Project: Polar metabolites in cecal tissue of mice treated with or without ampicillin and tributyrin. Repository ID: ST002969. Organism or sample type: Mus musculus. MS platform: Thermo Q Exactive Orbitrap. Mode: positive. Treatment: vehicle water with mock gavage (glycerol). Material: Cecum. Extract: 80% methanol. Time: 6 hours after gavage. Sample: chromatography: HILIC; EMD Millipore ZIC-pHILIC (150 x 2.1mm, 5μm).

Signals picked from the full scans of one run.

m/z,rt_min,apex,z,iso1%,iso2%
144.927,19.81,4.2e5,-,-,-
73.008,19.81,1.2e5,-,-,-
325.160,19.81,7.6e4,-,-,-
164.930,19.88,2.3e5,-,-,-
118.061,19.88,9.2e4,-,-,-
64.016,19.91,2.3e5,-,-,-
62.060,19.98,9.8e4,-,-,-
128.070,20.01,1.5e5,-,-,-
180.904,20.08,1.5e5,-,-,-
142.948,20.11,3.3e5,-,-,-
73.007,20.14,1.1e5,-,-,-
104.107,20.21,3.6e5,-,-,-
72.081,20.31,3.1e5,-,-,-
89.107,20.31,1.9e5,-,-,-
250.051,20.54,5.0e5,-,-,-
190.107,20.54,3.3e5,-,-,-
58.065,20.54,6.3e4,-,-,-
105.074,20.71,1.8e5,-,-,-
146.165,20.81,1.7e5,-,-,-
214.091,20.84,1.7e5,-,-,-
158.922,20.84,1.1e5,-,-,-
58.065,20.91,6.4e4,-,-,-
73.007,21.67,9.9e4,-,-,-
73.007,22.03,7.2e4,-,-,-
73.007,22.16,1.0e5,-,-,-
132.077,22.20,4.8e5,-,-,-
58.065,22.56,6.3e4,-,-,-
73.007,22.66,9.8e4,-,-,-
104.107,22.86,2.0e5,-,-,-
73.007,22.90,9.2e4,-,-,-
73.008,23.00,7.6e4,-,-,-
73.007,23.19,1.0e5,-,-,-
134.081,23.23,6.0e5,-,-,-
194.084,23.39,3.9e5,-,-,-
101.115,23.63,1.1e5,-,-,-
73.007,23.63,9.8e4,-,-,-
76.076,23.76,6.4e4,-,-,-
192.062,23.79,8.6e4,-,-,-
73.007,24.26,9.9e4,-,-,-
244.191,24.32,1.2e5,-,-,-
236.113,24.39,6.7e4,-,-,-
100.076,24.46,7.3e5,-,-,-
135.101,24.46,4.2e5,-,-,-
89.060,24.46,7.8e4,-,-,-
126.077,24.52,7.1e4,-,-,-
100.039,24.62,1.0e5,-,-,-
104.107,24.66,2.6e5,-,-,-
73.008,24.69,8.8e4,-,-,-
151.035,24.79,5.9e5,-,-,-
73.007,24.79,9.7e4,-,-,-
187.133,24.92,9.8e4,-,-,-
167.013,24.95,2.0e5,-,-,-
125.986,24.99,6.6e4,-,-,-
73.007,25.09,9.9e4,-,-,-
110.060,25.22,6.7e4,-,-,-
73.008,25.35,9.8e4,-,-,-
153.033,25.69,9.4e4,-,-,-
152.036,25.72,7.9e4,-,-,-
132.077,25.85,3.5e5,-,-,-
137.046,25.89,8.2e4,-,-,-
151.096,25.99,1.5e5,-,-,-
97.076,26.02,6.7e4,-,-,-
144.048,26.15,1.5e5,-,-,-
73.008,26.38,9.7e4,-,-,-
147.149,26.52,1.7e5,-,-,-
74.060,26.58,2.3e5,-,-,-
79.021,26.68,4.7e5,-,-,-
84.056,26.68,1.9e5,-,-,-
119.039,26.68,8.4e4,-,-,-
188.128,26.68,8.1e4,-,-,-
74.096,26.72,7.3e5,-,-,-
126.077,26.72,7.2e4,-,-,-
171.102,26.72,6.4e4,-,-,-
89.079,26.75,1.4e5,-,-,-
100.050,26.75,1.1e5,-,-,-
143.040,26.75,8.3e4,-,-,-
124.039,26.78,1.2e5,-,-,-
115.086,26.78,7.3e4,-,-,-
100.076,26.82,6.4e5,-,-,-
83.085,26.82,7.7e4,-,-,-
173.117,26.82,6.8e4,-,-,-
155.107,26.88,1.6e5,-,-,-
290.269,26.88,7.6e4,-,-,-
332.162,26.88,7.2e4,-,-,-
163.133,26.92,4.3e5,1,10,-
170.117,26.92,1.1e5,-,-,-
109.101,26.92,1.1e5,-,-,-
107.070,26.92,8.0e4,-,-,-
220.133,26.92,6.8e4,-,-,-
278.211,26.95,2.3e5,1,19,-
222.149,26.95,1.1e5,-,-,-
73.008,26.95,9.1e4,-,-,-
296.258,26.95,7.2e4,-,-,-
228.196,26.98,3.4e5,1,15,-
280.263,26.98,2.3e5,1,21,-
200.164,26.98,1.0e5,-,-,-
226.180,26.98,1.0e5,-,-,-
208.170,26.98,7.8e4,-,-,-
214.180,26.98,7.1e4,-,-,-
338.341,27.02,6.8e5,1,26,2
282.279,27.02,2.3e5,1,20,-
256.263,27.02,8.5e4,-,-,-
235.180,27.05,9.4e4,-,-,-
242.248,27.05,8.1e4,-,-,-
229.170,27.08,8.8e4,-,-,-
193.134,27.08,6.3e4,-,-,-
680.480,27.09,1.9e5,1,48,11
663.453,27.12,3.3e5,1,46,11
274.274,27.22,1.4e5,1,16,-
537.535,27.26,2.8e5,1,38,8
202.180,27.32,3.3e5,-,-,-
566.570,27.42,1.1e5,1,22,3
565.566,27.49,2.9e5,-,-,-
73.008,27.55,6.6e4,-,-,-
73.008,29.40,6.4e4,-,-,-
